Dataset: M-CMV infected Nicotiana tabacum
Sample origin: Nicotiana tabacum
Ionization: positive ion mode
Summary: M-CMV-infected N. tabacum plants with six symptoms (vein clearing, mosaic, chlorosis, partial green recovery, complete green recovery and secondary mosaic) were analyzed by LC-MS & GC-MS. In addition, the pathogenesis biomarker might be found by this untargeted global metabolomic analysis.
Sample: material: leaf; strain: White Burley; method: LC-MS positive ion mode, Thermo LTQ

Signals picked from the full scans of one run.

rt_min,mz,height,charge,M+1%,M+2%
3.47,197.1,2.2e5,-,-,-
3.47,192.1,9.7e4,1,17,-
3.49,326.1,8.3e4,-,-,-
3.52,95.8,5.6e5,-,-,-
3.55,389.3,8.9e5,-,-,-
3.55,390.4,5.2e5,1,29,6
3.55,388.3,8.0e4,-,-,-
3.57,96.2,1.2e6,-,-,-
3.57,218.2,1.7e6,1,13,-
3.57,315.2,7.1e4,-,-,-
3.59,199.0,7.4e6,1,15,2
3.59,204.1,1.0e6,1,18,2
3.59,611.0,8.7e4,-,-,-
3.59,612.0,7.0e4,-,-,-
3.60,197.9,2.4e7,-,-,-
3.60,203.1,3.2e6,-,-,-
3.60,182.2,1.7e6,1,13,3
3.60,377.3,4.4e5,-,-,-
3.60,378.9,3.9e5,1,22,4
3.60,384.0,3.6e5,1,30,3
3.60,381.8,9.6e4,-,-,-
3.60,360.1,8.9e4,-,-,-
3.60,446.0,8.2e4,-,-,-
3.60,232.9,7.2e4,-,-,-
3.60,181.2,6.1e6,-,-,-
3.60,180.3,9.8e5,-,-,-
3.60,383.0,8.1e5,-,-,-
3.60,135.1,6.6e5,-,-,-
3.60,377.9,5.0e5,-,-,-
3.60,151.1,2.5e5,-,-,-
3.60,360.9,2.3e5,-,-,-
3.60,376.6,2.1e5,-,-,-
3.60,136.1,2.1e5,1,15,-
3.60,179.2,1.4e5,-,-,-
3.60,362.0,1.1e5,-,-,-
3.60,420.4,8.8e4,1,28,-
3.60,414.3,7.3e4,-,-,-
3.61,202.2,3.2e5,-,-,-
3.61,196.3,2.7e5,-,-,-
3.61,415.1,8.7e4,1,23,-
